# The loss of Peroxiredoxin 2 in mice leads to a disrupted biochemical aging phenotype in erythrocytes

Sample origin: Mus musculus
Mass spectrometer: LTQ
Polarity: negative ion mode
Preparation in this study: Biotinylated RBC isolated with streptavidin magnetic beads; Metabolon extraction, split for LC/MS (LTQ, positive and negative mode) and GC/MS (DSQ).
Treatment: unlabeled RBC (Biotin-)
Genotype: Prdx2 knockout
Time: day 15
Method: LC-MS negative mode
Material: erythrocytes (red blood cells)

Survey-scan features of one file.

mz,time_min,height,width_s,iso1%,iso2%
326.7,6.47,2.6e3,4,-,-
288.2,6.47,2.4e3,3,-,-
352.2,6.47,2.1e3,4,-,-
466.4,6.47,1.9e3,10,-,-
348.7,6.47,1.9e3,4,-,-
530.6,6.47,1.6e3,6,-,-
495.8,6.47,1.4e3,7,-,-
372.9,6.47,4.2e3,4,-,-
398.3,6.47,3.2e3,6,-,-
399.4,6.47,2.5e3,2,-,-
437.9,6.47,2.3e3,3,-,-
431.1,6.47,1.6e3,5,-,-
459.4,6.47,1.5e3,3,-,-
434.6,6.47,1.4e3,10,-,-
337.2,6.47,1.4e3,5,-,-
363.6,6.48,9.3e3,4,-,-
288.9,6.48,2.4e3,7,-,-
417.0,6.48,2.0e3,4,-,-
324.5,6.48,1.8e3,4,-,-
441.8,6.48,1.7e3,2,-,-
592.8,6.48,1.7e3,4,-,-
560.6,6.48,1.3e3,8,-,-
377.0,6.49,1.8e3,2,-,-
354.7,6.49,1.6e3,4,-,-
578.6,6.49,1.5e3,4,-,-
361.1,6.49,1.5e3,3,-,-
454.8,6.49,1.5e3,9,-,-
496.8,6.49,1.4e3,4,-,-
247.1,6.49,2.7e3,9,-,-
425.1,6.49,1.9e3,3,-,-
387.8,6.49,1.9e3,3,-,-
540.6,6.49,1.5e3,3,-,-
520.6,6.49,1.5e3,8,-,-
363.2,6.50,3.3e3,5,-,-
460.8,6.50,2.5e3,2,-,-
275.1,6.50,2.2e3,8,-,-
374.0,6.50,2.1e3,3,-,-
444.0,6.50,2.0e3,6,-,-
276.0,6.50,1.7e3,4,-,-
380.1,6.50,1.6e3,11,-,-
340.9,6.50,1.6e3,3,-,-
566.4,6.50,1.3e3,7,-,-
516.9,6.51,1.8e3,4,-,-
379.2,6.51,1.8e3,4,-,-
343.7,6.51,1.6e3,2,-,-
415.7,6.51,1.3e3,3,-,-
351.2,6.52,3.4e3,6,-,-
250.3,6.52,2.0e3,7,-,-
586.6,6.52,1.5e3,4,-,-
517.4,6.52,2.2e3,3,-,-
339.6,6.52,1.6e3,8,-,-
406.9,6.52,1.4e3,6,-,-
308.3,6.52,1.3e3,3,-,-
339.1,6.53,2.1e3,2,-,-
419.1,6.53,1.4e3,4,-,-
324.9,6.54,1.7e3,3,-,-
442.8,6.54,1.5e3,7,-,-
326.3,6.55,1.6e3,5,-,-
456.2,6.55,1.4e3,5,-,-
499.7,6.55,1.3e3,3,-,-
535.6,6.55,1.3e3,5,-,-
250.7,6.55,3.7e3,8,-,-
559.7,6.55,1.8e3,3,-,-
262.6,6.55,1.6e3,3,-,-
328.3,6.56,3.3e3,3,-,-
534.2,6.56,1.9e3,4,-,-
344.7,6.56,1.7e3,9,-,-
355.0,6.56,1.4e3,4,-,-
342.2,6.57,1.8e3,2,-,-
343.6,6.57,1.4e3,2,-,-
387.9,6.58,1.4e3,2,-,-
378.9,6.58,1.4e3,7,-,-
350.2,6.58,1.3e3,4,-,-
350.5,6.58,2.4e3,8,-,-
417.0,6.58,2.2e3,3,-,-
272.6,6.58,2.0e3,3,-,-
409.5,6.58,1.3e3,2,-,-
363.4,6.60,4.7e3,4,-,-
274.3,6.60,1.4e3,4,-,-
362.5,6.60,2.1e3,5,-,-
432.8,6.60,1.4e3,4,-,-
222.0,6.61,1.7e3,3,-,-
327.7,6.63,1.4e3,5,-,-
332.7,6.63,1.9e3,15,-,-
414.7,6.63,1.5e3,3,-,-
339.1,6.63,1.3e3,8,-,-
326.8,6.64,2.5e3,3,-,-
314.6,6.65,2.1e3,2,-,-
250.3,6.66,1.8e3,8,-,-
331.0,6.67,2.2e3,12,-,-
272.5,6.67,1.4e3,5,-,-
438.7,6.68,1.9e3,2,-,-
338.6,6.69,1.5e3,5,-,-
356.7,6.70,1.4e3,2,29,-
268.2,6.71,1.4e3,5,-,-
351.2,6.72,3.7e3,8,-,-
315.6,6.72,2.4e3,11,-,-
106.3,6.72,1.2e4,14,-,-
333.6,6.72,2.2e3,2,-,-
298.2,6.72,1.5e3,4,-,-
373.5,6.72,1.4e3,9,-,-
294.4,6.72,1.4e3,6,-,-
238.2,6.72,1.3e3,5,-,-
327.3,6.73,1.4e3,4,-,-
363.0,6.74,2.4e3,7,-,-
274.5,6.75,1.3e3,3,-,-
288.0,6.75,1.4e3,8,-,-
328.5,6.76,2.4e3,3,-,-
303.1,6.78,1.6e3,4,-,-
476.5,6.78,1.3e3,7,-,-
302.1,6.79,1.6e3,6,-,-
314.9,6.81,1.7e3,3,-,-
259.2,6.81,2.2e3,3,-,-
498.8,6.81,1.4e3,1,-,-
464.5,6.83,1.3e3,2,-,-
258.6,6.84,2.2e3,5,-,-
362.4,6.85,1.3e3,5,-,-
330.2,6.87,1.8e3,3,-,-
263.0,6.87,1.3e3,4,-,-
333.3,6.90,1.5e3,3,-,-
295.2,6.91,1.6e3,6,-,-
316.7,6.94,3.8e3,7,-,-
510.7,6.95,1.5e3,4,-,-
311.1,6.95,1.3e3,5,-,-
259.0,6.96,1.2e4,2,-,-
252.5,6.96,7.0e3,7,-,-
300.3,6.96,6.1e3,2,-,-
316.5,6.96,5.1e3,20,-,-
299.2,6.96,3.4e3,5,-,-
275.0,6.96,2.2e3,14,-,-
315.2,6.96,1.8e3,5,-,-
273.3,6.96,1.8e3,3,-,-
327.4,6.96,1.5e3,2,-,-
314.2,7.00,1.6e3,12,-,-
331.2,7.02,1.3e3,6,-,-
287.3,7.03,2.8e3,3,-,-
362.9,7.03,1.8e3,4,-,-
302.3,7.05,1.8e3,9,-,-
273.0,7.05,1.6e3,15,-,-
294.9,7.06,1.6e3,6,-,-
373.8,7.06,1.3e3,2,-,-
260.1,7.07,1.9e3,8,-,-
274.1,7.07,1.6e3,8,-,-
120.3,7.08,8.5e3,7,-,-
102.2,7.08,7.4e3,3,-,-
329.9,7.08,1.5e3,3,-,-
206.1,7.08,2.5e3,4,-,-
204.1,7.08,1.8e3,7,-,-
298.7,7.08,1.6e3,6,-,-
258.5,7.09,2.5e3,3,-,-
280.5,7.09,2.3e3,2,-,-
315.2,7.09,1.9e3,11,-,-
328.1,7.10,2.3e3,2,-,-
363.2,7.10,2.1e3,4,-,-
222.3,7.11,2.2e3,8,-,-
342.8,7.12,1.5e3,2,-,-
330.3,7.13,1.4e3,4,-,-
452.8,7.14,1.4e3,2,-,-
295.2,7.15,2.2e3,5,-,-
316.7,7.20,3.0e3,3,-,-
244.8,7.20,1.8e3,6,-,-
333.6,7.20,1.6e3,3,-,-
350.6,7.21,1.9e3,4,-,-
363.5,7.21,3.0e3,6,-,-
280.7,7.21,1.6e3,5,-,-
333.1,7.21,1.4e3,5,-,-
314.5,7.22,1.3e3,7,-,-
392.8,7.23,1.7e3,5,-,-
408.9,7.23,1.5e3,3,-,-
274.4,7.24,1.3e3,5,-,-
330.7,7.24,1.5e3,4,-,-
278.3,7.26,1.9e3,2,-,-
350.2,7.26,1.5e3,4,-,-
262.9,7.27,2.0e3,2,-,-
258.4,7.32,1.7e3,8,-,-
236.2,7.34,1.5e3,9,-,-
192.3,7.34,1.3e3,3,-,-
330.4,7.37,1.5e3,7,-,-
272.3,7.42,1.4e3,4,-,-
350.8,7.44,2.3e3,3,-,-
